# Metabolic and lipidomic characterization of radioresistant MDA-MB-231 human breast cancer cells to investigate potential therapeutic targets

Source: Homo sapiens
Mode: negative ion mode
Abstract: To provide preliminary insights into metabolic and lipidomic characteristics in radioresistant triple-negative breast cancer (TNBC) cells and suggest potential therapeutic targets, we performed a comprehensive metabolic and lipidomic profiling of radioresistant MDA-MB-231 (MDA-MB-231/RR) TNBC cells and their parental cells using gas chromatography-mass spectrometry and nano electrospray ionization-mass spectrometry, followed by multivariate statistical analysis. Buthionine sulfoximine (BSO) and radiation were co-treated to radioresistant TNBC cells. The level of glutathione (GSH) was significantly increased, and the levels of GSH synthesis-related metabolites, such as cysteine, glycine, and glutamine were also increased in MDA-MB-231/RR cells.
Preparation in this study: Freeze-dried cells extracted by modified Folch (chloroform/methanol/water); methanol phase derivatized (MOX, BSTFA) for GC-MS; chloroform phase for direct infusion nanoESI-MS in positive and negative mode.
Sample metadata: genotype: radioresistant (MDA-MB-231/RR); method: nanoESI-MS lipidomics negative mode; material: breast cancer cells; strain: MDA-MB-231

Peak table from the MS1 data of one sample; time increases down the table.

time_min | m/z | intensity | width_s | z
0.95 | 831.9 | 2.9e3 | 9 | -
0.95 | 641.0 | 2.7e3 | 7 | -
0.95 | 510.3 | 3.1e3 | 2 | -
0.95 | 598.5 | 2.8e3 | 3 | -
0.95 | 1041.9 | 2.5e3 | 7 | -
0.95 | 638.1 | 2.5e3 | 2 | -
0.96 | 760.2 | 6.7e3 | 2 | -
0.96 | 556.6 | 3.7e3 | 1 | -
0.96 | 749.0 | 3.2e3 | 1 | -
0.96 | 888.6 | 3.0e3 | 3 | 1
0.96 | 1039.4 | 2.6e3 | 3 | -
0.96 | 816.4 | 2.5e3 | 10 | -
0.96 | 612.3 | 6.5e3 | 5 | -
0.96 | 582.2 | 6.2e3 | 5 | -
0.96 | 759.4 | 5.6e3 | 5 | -
0.96 | 758.0 | 4.2e3 | 8 | -
0.96 | 598.2 | 3.9e3 | 12 | -
0.96 | 614.3 | 3.9e3 | 3 | -
0.96 | 509.1 | 6.0e3 | 12 | -
0.96 | 790.4 | 4.5e3 | 7 | -
0.96 | 534.0 | 3.5e3 | 7 | -
0.96 | 760.8 | 5.5e3 | 2 | -
0.96 | 539.9 | 3.9e3 | 3 | -
0.96 | 604.9 | 3.1e3 | 4 | -
0.96 | 1064.3 | 2.9e3 | 8 | -
0.96 | 635.0 | 2.8e3 | 5 | -
0.96 | 632.7 | 2.8e3 | 1 | -
0.97 | 808.6 | 5.9e3 | 12 | -
0.97 | 784.6 | 4.1e3 | 6 | -
0.97 | 1040.7 | 3.9e3 | 2 | -
0.97 | 783.9 | 3.7e3 | 9 | -
0.97 | 640.2 | 2.6e3 | 4 | -
0.97 | 557.0 | 6.6e3 | 6 | -
0.97 | 578.1 | 6.3e3 | 4 | -
0.97 | 592.2 | 5.4e3 | 4 | -
0.97 | 819.3 | 3.7e3 | 2 | -
0.97 | 719.6 | 3.6e3 | 7 | -
0.97 | 861.6 | 2.5e3 | 7 | -
0.97 | 887.6 | 6.4e3 | 4 | 1
0.97 | 835.5 | 4.1e3 | 5 | -
0.97 | 540.1 | 3.7e3 | 9 | -
0.97 | 634.1 | 3.2e3 | 10 | -
0.97 | 532.9 | 2.7e3 | 6 | -
0.97 | 745.5 | 2.6e3 | 9 | 1
0.97 | 844.4 | 2.5e3 | 7 | -
0.97 | 1086.3 | 2.5e3 | 6 | 1
0.97 | 759.7 | 6.2e3 | 4 | -
0.97 | 1066.6 | 3.9e3 | 5 | -
0.97 | 721.5 | 3.4e3 | 10 | -
0.97 | 809.7 | 3.3e3 | 8 | -
0.97 | 512.4 | 2.4e3 | 4 | -
0.97 | 785.2 | 6.6e3 | 3 | -
0.97 | 550.1 | 4.6e3 | 14 | -
0.97 | 630.8 | 4.5e3 | 5 | -
0.97 | 863.6 | 3.6e3 | 6 | 1
0.97 | 810.2 | 3.4e3 | 3 | -
0.97 | 805.1 | 2.8e3 | 5 | -
0.98 | 616.0 | 5.7e3 | 8 | -
0.98 | 718.6 | 5.5e3 | 4 | -
0.98 | 566.8 | 4.7e3 | 2 | -
0.98 | 551.0 | 4.5e3 | 9 | -
0.98 | 576.3 | 3.9e3 | 4 | -
0.98 | 551.1 | 3.6e3 | 10 | -
0.98 | 805.5 | 3.4e3 | 2 | -
0.98 | 764.5 | 3.2e3 | 9 | -
0.98 | 1063.7 | 2.7e3 | 11 | -
0.98 | 626.3 | 2.7e3 | 3 | -
0.98 | 608.0 | 6.0e3 | 8 | -
0.98 | 507.1 | 2.5e3 | 6 | -
0.98 | 807.9 | 6.7e3 | 5 | -
0.98 | 560.4 | 4.8e3 | 3 | -
0.98 | 576.2 | 4.4e3 | 2 | -
0.98 | 835.4 | 4.3e3 | 2 | -
0.98 | 597.0 | 3.2e3 | 2 | -
0.98 | 568.6 | 2.8e3 | 1 | -
0.98 | 539.0 | 6.8e3 | 10 | -
0.98 | 578.9 | 4.3e3 | 8 | -
0.98 | 834.0 | 3.2e3 | 21 | -
0.98 | 774.4 | 2.9e3 | 8 | -
0.98 | 638.1 | 2.5e3 | 3 | -
0.98 | 609.3 | 6.4e3 | 7 | -
0.98 | 611.6 | 5.6e3 | 4 | -
0.98 | 509.1 | 5.4e3 | 4 | -
0.98 | 550.3 | 4.3e3 | 5 | -
0.98 | 1066.0 | 3.3e3 | 11 | -
0.98 | 615.5 | 3.0e3 | 3 | -
0.99 | 559.7 | 5.4e3 | 7 | -
0.99 | 613.8 | 4.7e3 | 7 | -
0.99 | 632.4 | 3.5e3 | 9 | -
0.99 | 593.0 | 3.0e3 | 3 | -
0.99 | 1064.4 | 2.9e3 | 11 | -
0.99 | 639.4 | 2.7e3 | 17 | -
0.99 | 1038.8 | 2.7e3 | 4 | -
0.99 | 606.4 | 4.8e3 | 6 | -
0.99 | 600.1 | 3.9e3 | 10 | -
0.99 | 637.0 | 3.0e3 | 7 | -
0.99 | 593.8 | 6.2e3 | 2 | -
0.99 | 568.2 | 5.0e3 | 5 | -
0.99 | 568.1 | 4.8e3 | 6 | -
0.99 | 819.5 | 4.4e3 | 3 | -
